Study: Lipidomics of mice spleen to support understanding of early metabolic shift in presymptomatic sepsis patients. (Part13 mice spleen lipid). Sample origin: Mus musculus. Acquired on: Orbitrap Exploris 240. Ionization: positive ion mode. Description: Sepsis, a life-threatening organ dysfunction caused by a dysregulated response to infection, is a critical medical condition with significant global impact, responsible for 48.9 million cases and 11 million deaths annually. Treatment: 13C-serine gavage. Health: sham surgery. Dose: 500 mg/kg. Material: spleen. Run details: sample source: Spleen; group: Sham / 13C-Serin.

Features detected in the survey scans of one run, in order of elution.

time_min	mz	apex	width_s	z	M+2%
13.50	1137.041	2.1e5	3	-	-
13.50	1358.003	1.7e5	4	-	-
13.51	848.272	7.7e5	7	-	-
13.51	686.440	5.0e5	22	-	-
13.51	1175.283	4.8e5	6	-	-
13.51	1136.845	3.2e5	4	-	-
13.51	800.456	2.9e5	5	-	-
13.51	1287.272	2.6e5	5	-	-
13.51	1159.659	2.6e5	3	-	-
13.51	1090.008	2.5e5	5	-	-
13.51	965.785	1.7e5	4	-	-
13.52	782.606	1.7e6	5	1	18
13.52	850.669	1.2e6	6	1	19
13.52	1148.252	3.1e5	5	-	-
13.52	1124.832	2.7e5	4	-	-
13.52	512.416	2.5e5	11	-	-
13.52	808.891	2.4e5	5	-	-
13.52	1148.049	2.0e5	5	-	-
13.52	696.650	1.7e5	5	-	-
13.52	1340.334	1.6e5	6	-	-
13.53	824.653	1.5e6	6	1	-
13.53	862.287	1.3e6	3	1	75
13.53	569.433	1.2e6	4	1	-
13.53	576.535	7.2e5	3	-	-
13.53	998.293	6.7e5	3	1	102
13.53	930.222	5.7e5	3	-	-
13.53	475.415	4.6e5	4	1	-
13.53	1160.259	2.6e5	3	-	-
13.53	950.286	2.5e5	3	-	-
13.53	432.280	2.0e5	12	-	-
13.53	716.437	1.8e5	7	-	-
13.53	295.957	1.6e5	5	-	-
13.54	980.332	1.7e6	3	1	81
13.54	817.193	1.5e6	4	1	64
13.54	945.200	9.6e5	3	1	80
13.54	931.220	6.8e5	3	1	-
13.54	929.222	5.7e5	3	-	-
13.54	590.551	4.6e5	4	1	-
13.54	691.529	3.1e5	3	-	-
13.54	1284.276	2.9e5	6	1	-
